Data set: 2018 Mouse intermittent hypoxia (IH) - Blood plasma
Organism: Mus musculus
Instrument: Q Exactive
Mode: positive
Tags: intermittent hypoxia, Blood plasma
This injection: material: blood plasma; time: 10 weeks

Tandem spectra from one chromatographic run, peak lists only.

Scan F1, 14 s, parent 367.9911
strong (>30%): 191.0409 164.9303 96.9219
medium (5-30%): 254.8995 264.9884 324.0020 104.9925 186.9126 200.0414 191.0771 134.0194 192.0443 164.0294 164.9207 240.9674 198.9550 173.0300 251.9805 332.9817
weak (<5%): 212.9695 196.9390 120.0035 232.9086 172.9801 106.9509 239.0094 158.9591 196.9993

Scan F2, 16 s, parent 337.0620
strong (>30%): 337.0620
medium (5-30%): 204.0247 132.0036 279.0565 203.0774 175.0457 138.0530 247.0666 146.0192 217.0561 178.0090 221.0873 233.0509
weak (<5%): 160.0345 62.9821 164.0295 261.0458 205.0281 189.0616 235.0666 182.0428 280.0601 82.9451 72.0811 134.0193 221.0510 293.0716 164.9303

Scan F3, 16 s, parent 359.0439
strong (>30%): 359.0440 269.0486
medium (5-30%): 199.9913 287.0591 204.0248 301.0384 132.0036 62.9822 255.0329 257.0486 315.0541
weak (<5%): 270.0522 134.0192 138.0531 146.0192 226.0063 160.0345 189.0617 313.0383 178.0090 175.0458 243.0331 271.0646 288.0627 283.0279 96.9220 341.0338 164.9206

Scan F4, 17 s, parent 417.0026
strong (>30%): 381.0260
medium (5-30%): 199.9913 382.0292 255.0329 359.0439 323.0203 337.0360 269.0485
weak (<5%): 62.9821 96.9219 353.0309 132.0035 244.8707 204.0247 309.0409 164.9207 191.0410 200.9946 335.0201 226.0065 104.9925 186.9124 80.9480 295.0253 171.9959 287.0586

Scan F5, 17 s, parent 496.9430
strong (>30%): 403.0077
medium (5-30%): 460.9662 135.0032 80.9480 404.0107 191.0409 381.0287 90.9766
weak (<5%): 82.9450 226.9515 98.9189 96.9219 199.9913 158.9640 244.8706 461.9687 62.9821 164.9301 462.9636 191.0770 134.0191 198.8627

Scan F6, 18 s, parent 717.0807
strong (>30%): 135.0033 80.9480 381.0259 203.0533 403.0074
medium (5-30%): 359.0440 96.9219 90.9766 191.0408 199.9911 82.9450 269.0482 216.9230 315.0794 270.9774 203.0775 260.9491 255.0330 158.9641 204.0246 134.0192 162.0505 191.0775 175.0458 112.8959 337.0617 226.9518
weak (<5%): 98.9190

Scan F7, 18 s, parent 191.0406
strong (>30%): 191.0408
medium (5-30%): 173.0301 135.0032
weak (<5%): 62.9821 128.0234 137.0288 128.0195 134.0192 174.0336 80.9481 119.0180 147.0532 110.0127 73.0287 98.9754

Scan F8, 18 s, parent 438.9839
strong (>30%): 403.0080
medium (5-30%): 135.0033 381.0275 404.0112 191.0409
weak (<5%): 154.9694 80.9481 62.9822 199.9914 255.0331 258.9805 191.0773 171.9961 323.0204 82.9451 337.0361 335.0203 164.9302

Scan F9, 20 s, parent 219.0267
strong (>30%): 82.9451 90.9767 159.0506
medium (5-30%): 177.0614 85.0286 162.0502 80.9481 62.9822
weak (<5%): 87.9771 203.0409 172.9527 86.9930 219.0268 84.0809 203.0530 191.0399 129.1026 154.9421 60.0812 200.0450 150.9771 202.0571 190.9633 170.0340 160.0540 84.9598 188.9775 119.0181

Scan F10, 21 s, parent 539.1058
strong (>30%): 359.0468
medium (5-30%): 269.0486 135.0033 360.0477 176.0661 287.0590 199.9914 301.0388 360.0310 204.0249
weak (<5%): 191.0409 403.0082 80.9479 164.9303 257.0485 270.0522 255.0332 361.0295 164.9210 315.0540 203.0534 184.9803 242.9387 134.0193 381.0265 146.0193 62.9821 138.0531

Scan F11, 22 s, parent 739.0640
strong (>30%): 135.0033 203.0533
medium (5-30%): 176.0663 80.9480 199.9913 191.0410 403.0077 381.0256 315.0801 149.0191 82.9451 359.0446 269.0488 255.0335
weak (<5%): 96.9219 337.0635 191.0775 184.9805 150.9771 90.9770 302.3088 169.0583 62.9823 632.0422 441.3976 200.0413 122.0270 365.1383

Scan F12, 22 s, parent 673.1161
strong (>30%): 315.0801 337.0622
medium (5-30%): 381.0271 135.0033 316.0833 203.0533 204.0246 338.0649 199.9914 403.0080 80.9480 176.0659
weak (<5%): 203.0775 182.0429 375.0085 279.0568 149.0188 247.0666 132.0037 138.0532 221.0876 359.0443 233.0510 191.0411 396.9901 673.1154 257.0743 382.0309
